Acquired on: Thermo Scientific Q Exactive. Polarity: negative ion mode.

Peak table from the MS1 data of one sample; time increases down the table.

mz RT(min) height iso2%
365.140 11.69 7.8e4 -
156.067 11.69 6.7e4 -
378.383 11.69 5.8e4 -
134.036 11.69 5.8e4 -
563.221 11.69 5.6e4 -
309.132 11.71 3.5e5 -
125.053 11.71 1.9e5 -
71.014 11.71 1.4e5 -
220.949 11.71 1.3e5 -
130.041 11.71 1.2e5 -
151.059 11.71 1.2e5 -
221.159 11.71 1.2e5 -
116.034 11.71 1.1e5 -
113.025 11.71 1.1e5 -
161.046 11.71 9.7e4 -
397.156 11.71 7.9e4 -
183.061 11.71 7.9e4 -
158.127 11.71 6.5e4 -
247.077 11.71 6.5e4 -
255.090 11.71 6.4e4 -
557.243 11.71 6.2e4 -
138.067 11.71 6.2e4 -
455.142 11.71 6.1e4 -
167.997 11.71 6.0e4 -
328.104 11.71 5.6e4 -
116.080 11.71 5.2e4 -
378.386 11.71 5.1e4 -
343.066 11.71 5.0e4 -
317.118 11.74 1.9e5 -
148.997 11.74 1.8e5 -
392.139 11.74 8.6e4 -
230.079 11.74 8.0e4 -
136.001 11.74 7.3e4 -
93.039 11.74 6.4e4 -
138.056 11.74 6.1e4 -
232.085 11.74 5.9e4 -
452.160 11.74 5.1e4 -
579.226 11.74 4.9e4 -
564.234 11.76 4.0e5 -
123.005 11.76 3.0e5 -
166.997 11.76 2.7e5 -
378.909 11.76 2.7e5 -
105.003 11.76 2.5e5 -
373.126 11.76 1.3e5 -
311.169 11.76 1.1e5 -
377.915 11.76 6.9e4 -
136.001 11.76 6.1e4 -
461.149 11.76 5.4e4 -
89.992 11.76 4.9e4 -
136.040 11.76 4.7e4 -
377.909 11.76 4.2e4 -
88.035 11.76 3.9e4 -
130.061 11.78 1.2e5 -
144.045 11.78 7.0e4 -
128.005 11.78 5.2e4 -
152.047 11.78 5.2e4 -
226.084 11.78 5.2e4 -
99.009 11.78 4.6e4 -
316.122 11.78 4.3e4 -
135.030 11.78 3.6e4 -
181.054 11.78 3.5e4 -
107.054 11.78 3.5e4 -
331.098 11.81 5.9e4 -
137.987 11.81 3.7e4 -
147.045 11.81 3.6e4 -
112.052 11.83 4.2e5 -
390.295 11.83 5.2e4 -
418.326 11.83 3.8e4 -
322.145 11.85 9.7e4 -
288.054 11.85 6.8e4 -
122.022 11.85 6.1e4 -
326.111 11.85 5.4e4 -
107.036 11.85 4.1e4 -
379.064 11.85 4.0e4 -
303.012 11.85 3.4e4 -
244.114 11.88 3.3e5 -
289.050 11.88 2.6e5 -
262.123 11.88 1.2e5 -
377.131 11.88 5.5e4 -
114.056 11.88 5.3e4 -
346.116 11.88 3.7e4 -
85.018 11.88 3.7e4 -
199.098 11.88 3.4e4 -
147.040 11.88 3.4e4 -
212.068 11.90 6.4e4 -
116.973 11.90 6.1e4 -
367.028 11.90 5.6e4 -
141.070 11.93 9.5e4 -
183.005 11.93 6.8e4 -
74.016 11.93 5.4e4 -
283.998 11.93 4.9e4 -
243.082 11.93 4.2e4 -
86.025 11.93 4.2e4 -
202.049 11.93 4.1e4 -
164.035 11.93 3.9e4 -
225.027 11.93 3.7e4 -
148.953 11.95 3.6e4 -
94.005 12.00 6.8e4 -
101.061 12.02 3.0e5 -
185.158 12.02 9.1e4 -
